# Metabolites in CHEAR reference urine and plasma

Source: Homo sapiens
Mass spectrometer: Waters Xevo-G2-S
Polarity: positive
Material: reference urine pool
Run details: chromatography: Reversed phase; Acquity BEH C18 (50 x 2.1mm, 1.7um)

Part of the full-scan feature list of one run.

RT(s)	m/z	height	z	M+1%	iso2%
412	155.072	4.8e4	-	-	-
412	168.081	4.4e4	1	20	-
412	149.016	3.9e4	1	11	34
412	272.159	3.6e4	-	-	-
412	286.028	3.6e4	1	16	40
412	270.295	3.2e4	-	-	-
412	115.055	3.0e4	-	-	-
412	197.107	3.0e4	1	14	-
412	128.063	2.9e4	-	-	-
412	573.042	2.6e4	-	-	-
412	190.042	2.6e4	-	-	-
412	156.080	2.2e4	-	-	-
412	162.023	1.8e4	1	9	36
412	141.058	1.2e4	-	-	-
412	126.047	1.2e4	-	-	-
412	795.318	1.1e4	-	-	-
412	127.054	9.0e3	-	-	-
412	192.038	7.5e3	-	-	-
412	140.050	7.3e3	-	-	-
412	272.068	7.0e3	-	-	-
412	211.122	6.7e3	-	-	-
412	129.067	6.6e3	-	-	-
412	145.066	5.6e3	-	-	-
412	235.065	4.6e3	-	-	-
412	664.180	4.0e3	-	-	-
412	578.185	3.5e3	-	-	-
412	537.045	3.3e3	-	-	-
412	113.039	3.2e3	-	-	-
412	130.065	3.1e3	-	-	-
412	153.057	2.8e3	-	-	-
412	652.167	2.7e3	-	-	-
412	219.050	2.4e3	-	-	-
412	205.063	2.0e3	-	-	-
412	194.041	1.9e3	-	-	-
414	409.152	1.8e5	1	26	8
414	387.170	4.5e4	-	-	-
414	432.225	1.3e4	1	24	-
414	545.158	1.3e4	-	-	-
414	170.096	1.0e4	-	-	-
414	657.114	1.0e4	1	29	-
414	259.003	9.5e3	1	8	-
414	171.104	8.8e3	1	14	-
414	425.122	6.2e3	-	-	-
414	519.073	5.7e3	-	-	-
414	172.076	5.6e3	-	-	-
414	658.195	3.6e3	-	-	-
414	167.071	3.4e3	-	-	-
414	239.061	2.3e3	-	-	-
414	139.055	2.1e3	-	-	-
414	74.017	1.8e3	-	-	-
414	203.040	1.7e3	-	-	-
415	271.986	4.1e3	-	-	-
415	144.081	3.4e3	-	-	-
415	176.026	3.2e3	-	-	-
416	388.063	6.7e4	1	26	13
416	388.211	9.5e3	-	-	-
416	387.056	5.2e3	-	-	-
416	648.179	4.2e3	-	-	-
416	390.050	3.8e3	-	-	-
416	337.102	3.8e3	-	-	-
416	389.209	2.5e3	-	-	-
416	116.055	2.4e3	-	-	-
416	118.066	2.3e3	-	-	-
416	301.071	1.8e3	-	-	-
417	399.247	1.0e4	-	-	-
417	421.226	3.4e3	-	-	-
417	178.122	2.4e3	-	-	-
417	229.145	1.8e3	-	-	-
417	150.023	1.6e3	-	-	-
418	270.080	6.5e3	-	-	-
418	182.985	2.4e3	-	-	-
418	161.090	2.0e3	-	-	-
418	157.085	1.7e3	-	-	-
419	358.198	1.6e4	-	-	-
419	192.047	6.4e3	-	-	-
419	332.328	5.1e3	-	-	-
420	613.267	4.8e3	-	-	-
420	236.061	1.6e3	-	-	-
421	137.988	2.3e3	-	-	-
422	284.330	5.2e3	-	-	-
422	545.167	3.3e3	-	-	-
422	122.553	2.1e3	-	-	-
422	324.214	1.9e3	-	-	-
423	451.128	6.4e4	-	-	-
423	473.109	1.8e4	-	-	-
423	453.128	4.0e3	-	-	-
423	321.167	2.1e3	-	-	-
423	523.190	2.1e3	-	-	-
423	279.157	1.8e3	-	-	-
423	568.242	1.7e3	-	-	-
424	496.182	2.7e3	-	-	-
425	161.085	1.8e3	-	-	-
426	388.207	2.2e3	-	-	-
426	239.065	2.2e3	-	-	-
427	529.167	2.0e4	1	36	17
427	337.091	1.7e3	-	-	-
427	133.063	1.5e3	-	-	-
428	324.103	4.4e3	-	-	-
429	102.035	1.0e4	-	-	-
429	122.548	6.6e3	-	-	-
